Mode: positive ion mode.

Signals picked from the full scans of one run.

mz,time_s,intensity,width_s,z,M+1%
504.289,114,3.2e3,2,-,-
263.071,114,1.3e4,4,1,12
310.176,114,7.4e3,7,-,-
254.161,114,6.0e3,2,-,-
493.294,114,5.1e3,2,2,53
119.072,114,8.7e3,3,-,-
486.286,114,6.1e3,2,2,53
692.043,114,5.4e3,2,1,25
245.061,114,4.7e3,3,-,-
272.021,114,3.7e3,3,-,-
487.041,114,3.7e3,3,-,-
352.000,114,3.7e3,3,-,-
355.531,114,3.6e3,3,-,-
247.128,114,3.4e3,1,-,-
683.120,114,3.2e3,2,-,-
497.274,114,2.7e3,2,-,-
388.502,114,2.4e3,3,-,-
361.035,114,2.4e3,2,-,-
369.111,114,1.9e4,2,1,18
120.337,114,1.5e4,2,-,-
102.046,114,1.1e4,2,-,-
267.029,114,1.1e4,3,-,-
333.992,114,1.1e4,3,-,-
91.054,114,9.9e3,3,-,-
131.049,114,8.4e3,2,-,-
188.068,114,8.3e3,3,-,-
204.036,114,7.4e3,3,-,-
234.059,114,7.0e3,3,1,21
302.001,114,7.0e3,3,-,-
93.070,114,6.2e3,3,-,-
453.066,114,5.4e3,2,1,19
77.038,114,5.2e3,3,-,-
246.206,114,4.7e3,3,-,-
572.137,114,3.9e3,2,-,-
210.050,114,3.7e3,2,-,-
391.094,114,3.5e3,2,-,-
117.057,114,3.0e3,3,-,-
377.051,114,2.5e3,3,-,-
510.557,115,4.2e3,3,2,42
279.096,115,8.8e3,4,1,19
491.582,115,8.3e3,3,2,40
550.118,115,5.9e3,2,1,20
447.593,115,3.8e3,2,-,-
294.536,115,3.1e3,2,-,-
518.553,115,2.9e3,3,2,46
992.292,115,2.6e3,4,-,-
466.568,115,2.6e3,2,2,76
589.139,115,1.8e4,2,-,-
491.587,115,7.2e3,3,2,46
439.597,115,6.7e3,2,-,-
363.555,115,4.7e3,3,3,57
458.575,115,4.0e3,2,-,-
499.587,115,3.8e3,2,2,40
544.823,115,3.4e3,2,2,67
438.087,115,3.1e3,2,-,-
592.609,115,2.6e3,3,-,-
306.050,116,9.3e3,2,-,-
573.144,116,9.3e3,2,1,22
314.047,116,6.5e3,2,-,-
462.100,116,5.7e3,2,-,-
476.037,116,4.7e3,2,-,-
336.070,116,1.5e4,2,1,10
479.291,116,8.6e3,2,2,50
490.280,116,7.8e3,2,2,53
438.605,116,3.4e3,2,-,-
315.056,116,2.9e3,2,-,-
476.277,116,2.8e3,2,2,61
287.076,116,2.6e3,2,-,-
367.150,116,1.6e4,2,1,16
244.165,116,3.7e3,3,-,-
357.250,116,3.7e3,2,-,-
459.063,116,3.5e3,3,-,-
600.605,116,2.5e3,3,2,50
483.274,117,1.4e4,2,2,47
472.283,117,1.2e4,2,2,49
494.263,117,3.5e3,1,-,-
329.205,117,3.3e3,3,-,-
448.085,117,3.2e3,2,2,35
670.091,117,3.1e3,4,-,-
612.612,117,2.7e3,3,-,-
624.122,117,2.4e3,2,-,-
478.577,117,5.3e3,3,-,-
467.060,117,3.5e3,3,-,-
459.600,117,7.2e3,2,-,-
386.689,117,3.2e3,2,2,51
467.597,117,2.5e3,2,-,-
262.083,118,6.8e3,2,-,-
364.705,118,4.5e3,2,-,-
263.596,118,9.3e3,2,-,-
347.215,118,6.8e3,2,-,-
342.165,118,3.2e3,2,-,-
335.514,118,3.0e3,2,3,44
451.603,118,2.7e3,1,-,-
258.130,118,2.5e3,6,-,-
306.543,118,8.6e3,2,-,-
346.964,118,7.3e3,2,2,39
612.080,118,3.9e3,4,-,-
462.282,118,3.4e3,2,3,84
299.082,118,2.9e3,1,-,-
315.546,119,3.7e3,2,-,-
